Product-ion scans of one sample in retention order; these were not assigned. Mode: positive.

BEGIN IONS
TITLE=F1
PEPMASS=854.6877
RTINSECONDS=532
184.0712 100
185.0747 15
186.0683 6
197.1655 8
204.0884 11
283.0188 10
284.0129 6
313.2713 5
320.1561 10
375.2736 6
391.3474 5
486.3304 5
494.5569 5
549.3557 5
577.5159 6
579.5182 7
601.4940 6
611.4618 5
707.1976 5
792.5892 7
794.6099 6
854.6768 8
END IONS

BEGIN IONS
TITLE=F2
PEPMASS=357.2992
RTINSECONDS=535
81.9411 14
105.0714 15
113.0905 14
122.0983 18
132.0980 14
135.1127 16
184.0699 100
211.1445 15
256.2613 23
262.2575 15
264.2665 82
265.2706 18
300.1088 14
313.2646 15
314.3528 14
320.2666 16
321.2279 14
334.2484 14
338.3023 14
355.2789 16
355.3839 17
357.3015 20
END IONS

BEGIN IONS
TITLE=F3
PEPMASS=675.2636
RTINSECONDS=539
109.0305 8
123.1145 6
163.0971 6
184.0737 10
186.0710 6
195.0858 6
250.8017 8
258.2740 14
279.0861 8
281.2557 6
311.1567 6
312.2518 8
351.8210 6
409.2208 8
419.2999 7
535.4722 12
553.8567 6
617.5085 6
655.3254 7
673.4883 15
673.5314 12
675.2628 100
END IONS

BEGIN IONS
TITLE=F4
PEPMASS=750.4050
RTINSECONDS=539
124.9995 6
184.0707 100
185.0749 6
204.0865 4
605.5453 7
694.5051 5
709.3805 28
710.3856 10
711.3786 13
713.3810 5
END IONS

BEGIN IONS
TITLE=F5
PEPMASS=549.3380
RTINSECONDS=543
95.0872 16
139.0745 23
155.0096 14
167.0689 48
177.0869 14
181.0800 21
185.0778 83
186.0784 15
187.0866 18
225.0727 67
226.0769 17
227.0860 16
254.2799 17
281.1433 30
282.2734 16
379.2001 17
411.3775 75
412.3899 17
489.3150 36
491.3281 37
547.3898 15
549.3347 100
END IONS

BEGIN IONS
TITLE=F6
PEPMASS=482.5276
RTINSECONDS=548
121.0981 5
137.0583 5
138.1310 5
184.0725 7
193.0475 5
226.2501 8
230.2474 8
242.2834 5
254.2812 22
255.2834 8
258.2778 27
259.2806 13
282.3098 6
283.3166 7
286.3034 6
315.1814 5
383.3657 5
464.5172 15
464.5669 5
465.5182 7
480.5124 6
482.5279 100
END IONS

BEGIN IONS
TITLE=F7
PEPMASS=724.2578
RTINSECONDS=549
164.0093 11
184.0710 91
185.0748 13
192.0984 5
286.1779 6
337.2686 10
359.9854 5
361.2037 10
363.2834 7
477.3279 5
494.5764 5
496.3052 5
542.4895 13
543.4935 7
627.1790 6
629.1671 5
666.4840 24
683.2322 100
684.2338 35
685.2286 31
686.2328 11
720.5782 7
END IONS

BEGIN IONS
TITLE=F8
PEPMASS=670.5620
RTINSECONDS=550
124.1223 41
133.0855 46
165.1105 62
201.1295 41
245.2211 55
261.2220 39
275.2429 42
285.1330 52
296.2944 42
297.1300 42
333.1331 48
335.2500 46
337.2719 93
338.2788 52
339.2865 41
349.2749 40
353.1570 54
393.3831 43
525.4631 51
599.4945 100
600.5049 45
617.5118 62
END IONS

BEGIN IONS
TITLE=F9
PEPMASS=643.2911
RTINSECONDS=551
132.1026 9
178.1343 11
182.1304 10
184.0726 10
227.0886 10
253.1339 9
258.2774 9
267.0894 16
280.1487 22
321.2672 10
322.1630 18
335.1978 15
349.3125 9
367.1729 11
375.1738 9
392.3316 12
472.2690 10
502.3666 10
510.5608 15
586.4269 10
641.4588 17
643.2940 100
END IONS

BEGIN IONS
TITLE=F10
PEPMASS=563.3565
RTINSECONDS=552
155.0118 14
176.0651 11
179.0670 51
197.0789 66
198.0805 11
207.1315 10
239.0890 15
254.2478 14
257.1009 12
282.2788 9
388.2536 17
391.2084 16
425.3972 43
426.4002 10
448.2629 22
451.2301 12
501.3703 12
503.3328 19
505.4019 10
560.3956 28
561.3990 35
563.3554 100
END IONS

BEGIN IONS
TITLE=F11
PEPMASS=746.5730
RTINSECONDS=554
184.0717 100
185.0737 11
603.5312 13
604.5352 6
605.5460 13
606.5491 6
709.3798 8
END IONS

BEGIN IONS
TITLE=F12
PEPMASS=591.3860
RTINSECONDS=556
100.0786 15
118.0849 11
132.1047 11
163.0717 12
165.0118 13
225.1035 12
226.1277 10
293.2158 24
304.1618 10
356.1747 13
417.2519 32
418.2501 13
420.8358 11
425.4106 14
426.4087 12
434.3685 11
461.2399 22
462.2814 14
474.3210 10
479.2553 28
480.2705 19
591.3875 100
END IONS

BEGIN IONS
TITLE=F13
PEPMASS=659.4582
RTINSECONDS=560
90.0028 14
124.0870 14
143.0406 14
143.1072 16
164.0124 19
167.0304 13
177.1082 14
184.0752 13
187.0704 13
190.1062 15
190.1582 16
227.1274 13
238.2069 20
274.1432 20
309.2660 13
353.1984 23
466.3400 14
577.4477 17
599.4349 19
600.4372 17
602.4079 15
659.4641 100
END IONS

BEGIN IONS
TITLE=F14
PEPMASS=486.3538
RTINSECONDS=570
105.0691 6
107.0838 6
109.1009 4
111.0824 6
132.1023 4
139.0739 4
195.0673 5
248.1292 4
254.2447 5
255.2778 10
256.2933 5
262.1010 16
286.3168 5
374.2275 100
375.2301 25
376.2343 7
385.2903 5
465.5171 5
483.5298 26
484.5345 16
484.5846 6
486.3546 91
END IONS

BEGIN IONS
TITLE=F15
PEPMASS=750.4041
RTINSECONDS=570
184.0708 100
185.0728 6
222.1099 5
286.3073 11
605.5431 5
709.3789 31
710.3818 14
711.3757 17
712.3814 5
END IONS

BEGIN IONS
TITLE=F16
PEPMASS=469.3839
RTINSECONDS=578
109.1011 6
147.1111 5
154.1249 7
156.1379 7
165.0528 6
226.2513 12
228.1007 6
240.2690 11
254.2807 8
256.2556 5
284.2913 7
286.3194 5
305.1266 6
322.3425 10
326.3113 6
357.1924 6
366.3732 6
406.4321 6
450.4271 10
466.5370 10
467.5376 7
469.3856 100
END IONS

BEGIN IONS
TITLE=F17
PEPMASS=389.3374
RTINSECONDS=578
105.0683 19
107.0716 14
108.0923 20
121.0980 10
149.0217 100
150.0222 23
151.1458 14
159.1255 11
174.1312 13
196.1257 11
213.1162 11
278.1339 10
283.2731 13
286.3093 11
288.0881 10
299.0729 13
323.1404 13
347.2532 12
349.1711 17
364.1808 14
387.2720 15
387.3112 14
END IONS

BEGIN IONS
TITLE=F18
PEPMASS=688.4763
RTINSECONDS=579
120.9646 23
164.0064 24
184.0724 65
233.0865 27
239.2367 28
251.0905 99
255.2319 30
269.1016 71
270.0964 30
280.2578 20
282.2769 23
286.3045 26
308.1494 37
311.1112 26
325.1599 63
325.2703 25
549.4885 100
550.4872 42
579.3184 22
631.4061 29
686.4621 43
688.4744 97
END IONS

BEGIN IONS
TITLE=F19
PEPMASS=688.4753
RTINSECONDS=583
164.0069 11
184.0731 12
223.0921 10
233.0789 9
251.0890 100
252.0933 21
269.0993 31
270.1037 12
286.3130 10
308.1449 15
309.1435 12
325.1605 42
325.2680 17
352.3543 10
545.4610 10
549.4875 30
550.4896 10
551.4951 9
631.4151 16
632.4385 9
686.4570 19
688.4743 60
END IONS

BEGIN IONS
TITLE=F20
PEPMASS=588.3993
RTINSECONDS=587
112.1241 18
135.0408 15
153.1563 13
164.0045 15
177.1290 14
194.2033 14
194.9959 30
195.0744 13
211.0562 27
217.0137 14
226.1095 13
226.9353 15
227.0777 13
233.1161 14
314.2639 13
391.2879 14
419.2437 21
425.3951 16
426.3995 22
531.3619 17
545.3599 100
546.3531 27
END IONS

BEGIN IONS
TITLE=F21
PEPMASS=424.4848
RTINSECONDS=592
98.0820 6
111.0804 4
154.1494 4
184.0703 12
200.2338 5
201.1632 4
223.0618 4
228.2677 6
241.0748 5
253.2631 4
255.2570 4
264.2698 5
270.1810 4
275.1279 5
283.3196 4
312.3077 5
324.3275 4
364.4043 4
367.3513 4
381.2856 4
393.3474 4
424.4847 100
END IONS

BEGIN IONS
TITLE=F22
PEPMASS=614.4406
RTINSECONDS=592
118.0848 10
120.9841 7
123.1144 7
181.0505 8
199.0571 14
216.9201 7
245.2224 7
284.2674 6
285.2537 7
286.3114 11
327.2160 7
348.3725 7
359.0353 8
426.3961 7
439.3294 7
502.3129 17
503.3196 8
535.5115 7
547.5580 7
550.3108 7
612.5629 8
614.4371 100
END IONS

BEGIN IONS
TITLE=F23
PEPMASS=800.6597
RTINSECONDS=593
107.0861 5
145.0473 7
162.9552 6
184.0716 100
185.0756 10
252.2603 6
264.2654 17
282.2768 8
356.3468 5
590.5874 6
591.6061 6
602.5853 22
603.5902 12
605.5952 5
620.5958 19
621.5991 13
622.6101 6
659.5967 5
662.6304 5
782.5686 5
782.6454 6
783.6490 6
END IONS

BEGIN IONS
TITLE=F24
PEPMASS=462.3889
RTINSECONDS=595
107.0857 14
108.0775 15
117.0693 14
141.0690 14
154.0850 13
160.0744 16
163.1069 15
177.1236 14
198.0761 13
247.2404 13
295.1656 14
304.2686 13
308.3220 13
322.3538 14
330.8143 14
418.3387 15
420.3469 26
421.3449 37
459.4381 14
460.4036 16
460.4530 18
462.3873 100
END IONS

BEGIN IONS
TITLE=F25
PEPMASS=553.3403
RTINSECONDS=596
254.2798 30
266.2866 10
268.2959 13
282.2892 10
282.3168 28
283.3139 15
286.3026 11
400.3446 10
411.4064 10
441.2114 16
464.5384 10
492.5464 27
497.2777 100
498.2870 49
499.2894 18
508.5383 13
509.5476 21
510.5485 19
534.5574 12
550.6245 20
551.5809 12
551.6240 21
END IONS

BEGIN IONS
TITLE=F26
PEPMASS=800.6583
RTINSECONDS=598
184.0712 100
185.0750 8
187.1355 4
252.2652 7
264.2646 24
282.2736 4
286.3047 4
293.1692 5
356.3456 8
510.5565 6
590.5854 6
602.5830 24
603.5888 12
604.5948 5
620.5934 16
621.5984 20
660.6046 4
782.6511 9
783.6467 7
798.5433 5
END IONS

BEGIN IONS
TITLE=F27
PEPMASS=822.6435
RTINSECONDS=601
108.0843 9
162.9554 10
184.0721 100
185.0721 21
209.2283 9
230.1460 9
272.2512 10
379.2053 11
382.4059 9
392.1599 9
448.3565 9
491.3843 9
510.5665 10
536.2912 9
618.5183 9
649.4810 10
683.5938 10
697.4687 11
756.5697 11
762.6295 12
819.5540 16
822.6402 51
END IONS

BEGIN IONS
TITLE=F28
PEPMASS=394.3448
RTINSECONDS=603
139.1142 9
143.0312 8
149.0198 18
169.0974 11
184.0713 7
186.2204 15
214.2119 10
243.2098 9
260.2428 11
264.2639 10
265.2763 8
266.2713 7
267.1609 10
311.1184 11
320.2845 8
323.2550 10
335.1723 10
347.2609 9
350.3909 8
352.2615 8
353.1987 8
394.3446 100
END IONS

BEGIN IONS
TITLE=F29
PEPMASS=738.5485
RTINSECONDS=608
120.9643 5
164.0069 24
184.0711 100
185.0747 13
230.1402 5
297.2468 4
496.4044 4
552.5291 4
573.5148 4
575.4995 4
597.4865 6
598.4971 4
599.4989 5
671.6204 5
695.4708 4
698.4756 6
735.5212 5
735.5714 5
736.4963 4
736.5470 4
738.5472 74
END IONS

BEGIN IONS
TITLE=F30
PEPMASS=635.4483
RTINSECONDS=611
112.0846 16
124.0853 22
125.0824 39
126.0600 15
152.1156 16
165.1171 15
242.0769 17
253.2146 15
254.2236 17
258.2780 25
264.2666 24
307.2617 17
309.2722 20
353.1209 16
480.5185 16
508.5420 20
510.5729 21
523.3322 19
632.3871 18
633.4379 100
633.5189 31
635.4448 92
END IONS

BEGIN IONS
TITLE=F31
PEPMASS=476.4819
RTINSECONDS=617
123.0395 10
135.0802 11
137.1001 12
146.1099 10
151.0333 13
181.0881 15
212.2347 9
228.2221 9
228.2462 11
249.2707 10
277.1797 13
305.1334 13
346.3423 9
363.2442 12
389.2108 11
417.2952 9
433.2469 10
435.3555 29
438.4925 9
473.4961 16
474.4205 15
476.4809 100
END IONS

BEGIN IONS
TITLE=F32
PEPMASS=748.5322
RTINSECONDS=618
123.1122 7
167.0971 7
177.1027 7
184.0714 100
185.0778 7
237.1891 9
265.2492 9
286.3164 9
339.2825 7
380.3858 6
385.2791 6
431.3904 7
438.4944 10
469.3264 7
510.5694 7
605.5498 36
606.5368 12
745.8306 8
746.4945 11
746.5449 8
746.8448 17
748.5297 31
END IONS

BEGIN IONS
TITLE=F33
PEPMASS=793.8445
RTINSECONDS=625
118.0825 4
131.1694 4
146.9799 5
164.0059 7
166.1061 4
184.0697 18
185.0706 7
294.2785 5
438.4952 4
439.4957 4
508.5429 100
509.5482 42
510.5520 13
511.5645 6
649.5046 5
737.5081 5
747.4730 5
END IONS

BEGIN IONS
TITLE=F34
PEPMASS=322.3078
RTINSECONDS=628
107.0879 5
110.0578 8
111.0793 9
125.0875 5
126.0922 9
153.0677 7
158.0612 7
174.1047 9
183.1159 7
194.1509 6
213.1129 8
225.2464 8
240.1311 7
240.2666 9
257.1151 4
265.0976 5
266.1506 6
280.2726 7
320.2303 4
320.2908 8
320.3192 8
322.3066 100
END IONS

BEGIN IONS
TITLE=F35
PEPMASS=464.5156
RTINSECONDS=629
111.1202 14
132.1000 12
183.0864 15
210.1803 13
214.2143 11
215.2484 14
228.1889 14
242.2831 13
242.3048 12
245.1103 11
268.2662 13
269.3059 12
309.3411 13
313.0634 11
320.3015 12
385.3763 17
407.1117 13
435.4667 13
447.0760 11
462.4234 23
462.4556 19
464.5162 100
END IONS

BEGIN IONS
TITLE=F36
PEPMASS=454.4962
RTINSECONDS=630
141.0644 4
187.0366 4
212.2371 4
214.2493 5
226.2510 16
227.2597 5
228.2597 4
230.2437 6
242.2466 4
254.2818 23
255.2852 4
258.2742 8
259.2814 8
282.3117 5
292.3175 4
411.0602 4
436.4826 7
437.4852 7
438.4944 5
452.4176 4
452.5169 76
454.4960 100
END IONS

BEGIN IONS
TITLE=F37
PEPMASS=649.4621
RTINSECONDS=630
166.0918 8
195.0619 8
213.0742 20
214.0833 7
252.2641 7
262.0999 8
264.2658 92
265.2691 21
282.2769 22
423.1888 8
475.2949 7
535.3167 6
536.3260 10
537.3481 8
587.4176 9
589.4370 13
590.4435 6
612.6095 7
646.6198 10
647.4476 100
647.6179 8
649.4598 67
END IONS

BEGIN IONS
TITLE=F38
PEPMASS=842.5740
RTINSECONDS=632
118.0825 12
125.0941 10
150.1036 12
158.9572 11
165.1163 14
184.0736 24
210.1052 10
254.1526 10
269.0925 26
281.1817 12
306.1094 12
308.1461 9
318.1665 11
339.1025 10
365.1740 14
389.2846 10
427.2294 10
477.3010 11
522.5818 10
721.3127 11
782.5674 19
842.5724 100
END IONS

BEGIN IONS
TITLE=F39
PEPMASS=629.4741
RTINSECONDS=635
113.1307 9
124.0853 14
125.0834 8
133.1030 9
137.0934 7
149.0829 9
213.0688 8
305.1373 7
317.2116 8
339.2889 8
360.2953 8
507.4054 8
509.5449 11
568.4464 8
568.5981 8
582.4957 8
614.6093 8
626.5652 9
627.5288 9
627.5753 12
627.6182 13
629.4722 100
END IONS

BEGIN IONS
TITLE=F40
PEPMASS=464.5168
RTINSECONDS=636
111.1202 12
117.0717 19
124.0869 12
137.1396 18
139.0435 12
140.0816 12
184.9851 12
193.0805 18
203.1049 14
254.2322 11
254.2892 12
272.2600 12
282.3141 12
336.3556 13
348.3577 12
354.3272 14
407.2523 16
417.1447 14
432.3776 13
446.3661 12
462.5077 19
464.5144 100
END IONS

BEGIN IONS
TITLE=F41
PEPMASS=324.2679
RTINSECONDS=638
97.1038 6
112.0145 6
155.0092 9
156.1647 5
165.1646 6
172.0800 8
184.2014 4
186.2305 7
189.0462 7
224.1464 9
249.1852 10
265.0778 6
278.1230 5
284.1461 7
286.3093 6
292.3068 7
293.0993 6
299.6773 8
322.3108 6
324.2697 100
END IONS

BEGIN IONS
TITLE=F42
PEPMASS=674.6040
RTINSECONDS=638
109.0634 13
112.0208 13
118.0845 13
121.0998 14
124.0859 34
149.0219 36
166.0938 30
169.0502 13
249.0974 13
286.3065 17
308.3322 13
325.2727 13
337.2364 14
437.4160 12
516.5887 13
586.4824 13
611.5533 14
615.4543 20
630.3700 19
671.6205 17
672.6083 15
674.5983 100
END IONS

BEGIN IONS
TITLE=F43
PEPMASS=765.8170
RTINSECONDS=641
116.0675 5
132.0991 12
164.0113 9
173.1335 4
184.0717 25
228.1205 4
261.1065 5
268.1857 4
286.3119 6
298.2729 4
395.2394 4
421.2477 7
480.5143 100
481.5163 33
482.5152 13
491.4038 5
603.4861 5
627.5330 9
724.5203 4
762.5856 6
763.5193 7
763.5425 4
END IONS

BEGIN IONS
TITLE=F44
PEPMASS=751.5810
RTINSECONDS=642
184.0717 13
186.1550 6
191.1408 7
201.0787 7
218.9216 7
240.1436 7
251.0841 8
264.1213 7
286.3070 9
320.1471 100
321.1515 18
325.2772 7
338.1576 9
339.1561 9
361.2743 7
451.2855 10
480.5170 9
481.5076 7
688.5071 11
695.4587 6
748.5046 16
748.5409 7
END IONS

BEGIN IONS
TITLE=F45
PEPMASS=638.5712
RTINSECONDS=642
125.0943 15
132.0987 14
158.0939 15
225.0695 23
233.1862 14
255.2283 100
256.2372 25
264.2638 22
265.0785 16
266.2731 14
281.2446 39
283.2602 58
283.3164 21
286.3074 14
295.2567 14
309.2743 57
310.2844 18
362.3581 15
480.5072 14
509.5514 17
631.5229 14
638.5704 32
END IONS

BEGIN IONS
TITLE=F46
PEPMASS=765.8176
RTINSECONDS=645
124.0827 4
132.0992 8
184.0724 19
185.0741 6
185.9953 4
186.0747 7
231.1661 5
277.2198 5
286.3108 7
294.1293 5
296.3428 5
452.5160 4
480.5140 100
481.5123 28
482.5178 14
627.5373 13
628.5466 6
763.5298 8
END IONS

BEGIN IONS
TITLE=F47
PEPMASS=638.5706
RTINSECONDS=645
121.1047 17
124.0871 16
125.0767 16
163.1057 15
177.1083 15
253.2143 21
255.2254 100
256.2309 22
264.2651 38
266.2778 16
279.0798 19
281.2439 67
283.2582 20
301.1326 16
309.2761 54
310.2719 23
480.5141 20
601.4265 15
635.4873 15
636.4868 23
636.5639 21
638.5728 59
END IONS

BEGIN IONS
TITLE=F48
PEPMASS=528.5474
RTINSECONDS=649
103.0355 7
122.0668 9
125.1277 11
252.2678 7
254.2730 8
255.2795 7
268.2953 10
273.2961 8
283.3099 11
306.2805 10
323.1796 9
333.0535 7
333.2022 8
437.4900 8
459.3839 8
486.4138 9
508.6012 9
525.4526 9
525.6063 100
526.6096 19
526.6700 8
528.5469 43
END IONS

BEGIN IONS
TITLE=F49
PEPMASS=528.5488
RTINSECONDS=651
95.0661 6
130.0952 7
226.9511 9
241.2101 7
254.2868 9
283.2770 7
302.2655 7
315.1291 6
326.2899 6
352.4149 7
359.1984 6
386.3695 7
469.2975 7
480.5139 9
481.5211 6
507.5659 6
524.6035 10
525.6055 100
526.4977 9
526.5390 7
526.6104 29
528.5486 45
END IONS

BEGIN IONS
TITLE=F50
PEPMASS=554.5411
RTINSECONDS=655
181.0464 13
226.2495 15
252.2654 59
253.2731 11
254.2826 37
255.2879 21
264.2651 100
265.2712 20
270.2758 53
271.2811 12
282.2769 21
282.3109 81
283.3120 16
298.3047 15
311.2905 45
464.5192 13
492.5521 15
493.5519 20
520.5746 14
551.6237 29
552.6125 27
552.6788 12
END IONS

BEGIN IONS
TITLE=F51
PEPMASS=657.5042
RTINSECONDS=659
111.1166 13
118.0849 11
132.0979 10
147.1159 10
203.1192 14
227.1213 10
245.0888 14
264.2635 10
282.2634 11
284.2944 11
303.1918 10
319.2141 11
320.2592 11
327.2387 13
339.2753 12
341.3069 13
378.2680 13
586.5997 10
605.5623 13
653.6148 11
654.6836 12
657.4995 100
END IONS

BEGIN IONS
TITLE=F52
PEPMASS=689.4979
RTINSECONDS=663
111.1206 11
160.1230 13
181.1100 10
199.0351 10
219.2136 11
241.0719 19
279.1334 9
307.2628 20
310.3095 9
312.2561 11
315.1716 9
317.2007 11
340.3060 9
378.2227 12
408.3296 11
549.4797 11
577.3643 10
629.5530 11
651.5497 9
686.4340 12
687.6021 13
689.4941 100
END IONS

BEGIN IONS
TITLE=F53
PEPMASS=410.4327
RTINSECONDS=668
99.1005 19
107.0447 21
119.0827 18
122.1172 15
138.1331 21
140.1357 18
142.1242 18
149.0267 15
156.1376 63
158.1546 32
172.1578 15
179.1004 18
205.0417 15
209.0722 16
245.2162 17
258.2705 16
295.0567 15
310.2628 17
312.3206 20
324.3167 15
366.1634 15
410.4318 100
END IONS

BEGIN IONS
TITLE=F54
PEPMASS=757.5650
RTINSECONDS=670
79.9768 5
124.0829 6
166.0927 6
183.8451 6
184.0695 100
184.0985 6
185.0675 6
244.0431 6
264.1686 6
286.3246 7
291.1790 7
339.2810 6
452.5302 6
510.5554 6
522.5873 8
551.5079 6
645.4477 5
697.4966 6
754.6279 6
755.5322 6
755.6327 7
757.5619 14
END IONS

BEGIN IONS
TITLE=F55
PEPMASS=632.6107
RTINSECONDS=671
133.0662 19
140.1430 19
148.9809 15
181.0722 14
264.2706 26
305.1267 14
310.2913 18
321.2350 22
333.0674 15
343.1939 15
350.3110 22
362.9225 16
363.1877 14
389.3994 17
460.3731 16
511.6097 18
523.2341 22
629.4719 15
629.5300 17
630.5139 18
630.5978 15
632.6092 100
END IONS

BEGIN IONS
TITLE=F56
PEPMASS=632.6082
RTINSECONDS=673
111.1179 14
126.1322 16
160.1346 16
166.1087 14
208.1071 14
209.1178 15
217.0513 13
309.2334 13
350.2480 18
351.1415 15
362.9476 13
435.4202 14
500.4001 23
501.4080 15
510.5632 18
511.5673 15
513.4846 14
562.2470 14
629.5375 13
630.4880 17
630.5854 24
632.6073 100
END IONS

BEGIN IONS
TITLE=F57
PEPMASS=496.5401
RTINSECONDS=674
125.1248 6
176.0663 4
226.2529 5
228.2540 3
240.2694 6
244.2635 5
245.2610 6
254.2813 18
258.2751 7
268.2933 14
270.3095 5
272.2922 10
282.3116 4
286.3086 5
345.1834 4
455.3339 3
477.4731 4
478.5249 7
479.5240 6
493.5487 3
494.5609 78
496.5403 100
END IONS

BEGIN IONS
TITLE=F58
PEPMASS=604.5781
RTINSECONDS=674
114.0919 10
120.0757 12
120.9661 13
129.1030 12
139.1461 11
193.1151 11
205.0408 11
263.2096 10
270.3125 15
282.2853 11
283.2514 11
284.2870 26
286.3009 13
296.1560 12
321.2323 11
321.2722 12
338.3399 17
380.2560 12
405.2959 12
601.4225 13
602.5324 15
604.5779 100
END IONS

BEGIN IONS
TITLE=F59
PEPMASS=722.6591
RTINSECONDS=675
144.0747 13
160.0727 13
184.0717 32
199.1445 13
264.2740 15
286.3059 17
321.1038 13
361.2966 15
381.1551 14
424.3680 13
467.5359 34
491.4438 14
494.5735 14
510.5545 17
542.4776 25
583.5142 16
605.5509 16
657.5073 16
666.4666 27
685.4558 16
719.5989 29
722.6550 100
END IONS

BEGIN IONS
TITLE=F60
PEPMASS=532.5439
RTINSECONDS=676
105.0675 20
119.0919 23
125.1036 22
137.1308 20
144.1153 25
158.9705 31
166.0994 22
181.0806 22
231.1392 31
237.1256 22
241.2207 23
250.2485 26
255.2992 20
256.2594 28
353.3599 22
415.3778 25
475.4548 22
514.5587 25
529.4515 20
529.5535 57
530.4733 32
532.5510 100
END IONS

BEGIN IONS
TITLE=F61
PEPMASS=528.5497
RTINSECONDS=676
132.1028 6
143.0814 7
197.1521 6
242.2284 7
254.2884 6
267.2588 7
283.3127 6
286.3044 12
293.1725 7
301.3332 6
335.3039 6
400.3069 7
466.5327 13
485.3983 7
487.3725 7
507.5126 6
525.6050 100
525.6954 6
526.4250 6
526.5279 36
526.6104 27
528.5496 26
END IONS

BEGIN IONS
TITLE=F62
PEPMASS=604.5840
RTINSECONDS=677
115.0762 13
134.0386 11
134.0639 12
149.1368 14
163.1131 14
179.1014 13
254.2842 12
268.3036 11
282.3148 20
284.3187 15
297.1314 11
389.1852 14
405.2925 13
466.5316 16
513.2724 13
560.5133 14
563.4399 12
601.4767 18
601.5650 19
602.5106 18
602.5606 12
604.5878 100
END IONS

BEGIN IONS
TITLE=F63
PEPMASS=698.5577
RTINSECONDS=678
132.1051 8
133.1032 7
158.9629 8
162.0481 7
162.9977 10
163.0732 11
165.1221 8
181.0437 36
183.0844 7
207.0657 7
209.0755 28
253.0694 100
254.0720 22
263.1343 10
265.1408 14
284.2684 7
309.1325 34
327.1380 19
328.1435 13
560.5019 22
561.5046 19
694.6469 7
END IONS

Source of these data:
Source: Homo sapiens
Mass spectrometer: maXis
Treatment: culture in medium at set pH
Dose: pH 8
Clinical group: cystic fibrosis
Material: cystic fibrosis sputum
Data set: WinCF pH Experiment Dec 2015
